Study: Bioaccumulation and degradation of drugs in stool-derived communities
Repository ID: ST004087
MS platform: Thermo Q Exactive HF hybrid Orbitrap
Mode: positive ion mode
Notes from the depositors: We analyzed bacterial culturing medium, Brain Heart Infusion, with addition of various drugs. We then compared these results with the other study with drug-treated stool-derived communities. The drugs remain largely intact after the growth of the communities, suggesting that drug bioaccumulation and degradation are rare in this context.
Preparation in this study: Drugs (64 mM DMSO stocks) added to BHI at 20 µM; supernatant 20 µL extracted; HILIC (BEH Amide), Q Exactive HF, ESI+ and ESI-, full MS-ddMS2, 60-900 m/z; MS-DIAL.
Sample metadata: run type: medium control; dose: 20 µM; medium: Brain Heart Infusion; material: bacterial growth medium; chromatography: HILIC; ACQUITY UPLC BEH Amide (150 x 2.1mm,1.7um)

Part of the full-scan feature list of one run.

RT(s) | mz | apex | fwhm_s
25 | 73.0653 | 2.2e6 | 2
25 | 138.0914 | 2.0e6 | 2
25 | 184.1332 | 9.8e5 | 2
25 | 218.1176 | 8.5e5 | 1
25 | 133.1053 | 8.3e5 | 6
25 | 267.1705 | 7.5e5 | 4
25 | 194.1176 | 6.8e5 | 3
25 | 236.1282 | 6.4e5 | 2
25 | 148.0605 | 6.4e5 | 8
25 | 117.0912 | 5.4e5 | 1
25 | 228.0075 | 5.3e5 | 7
25 | 242.1386 | 5.2e5 | 3
25 | 186.1489 | 5.1e5 | 5
25 | 243.1492 | 4.7e5 | 2
25 | 105.0702 | 3.4e5 | 3
25 | 461.2946 | 4.5e6 | 1
25 | 610.1906 | 4.0e6 | 2
25 | 227.1754 | 3.9e6 | 1
25 | 207.1856 | 3.9e6 | 1
25 | 111.0205 | 3.1e6 | 2
25 | 213.1597 | 2.9e6 | 2
25 | 529.2607 | 2.8e6 | 2
25 | 110.5220 | 2.6e6 | 2
25 | 515.4623 | 2.5e6 | 2
25 | 393.1218 | 2.4e6 | 2
25 | 224.0117 | 2.4e6 | 7
25 | 515.0380 | 2.4e6 | 2
25 | 179.1543 | 2.3e6 | 1
25 | 181.1335 | 2.2e6 | 2
25 | 368.1269 | 2.2e6 | 2
25 | 95.0607 | 2.2e6 | 2
25 | 354.1114 | 2.0e6 | 2
25 | 430.2003 | 2.0e6 | 2
25 | 120.0446 | 1.7e6 | 4
25 | 135.1017 | 1.7e6 | 2
25 | 207.1129 | 1.7e6 | 2
25 | 311.0688 | 1.5e6 | 2
25 | 170.1176 | 1.5e6 | 2
25 | 193.1336 | 1.4e6 | 2
25 | 130.1591 | 1.4e6 | 3
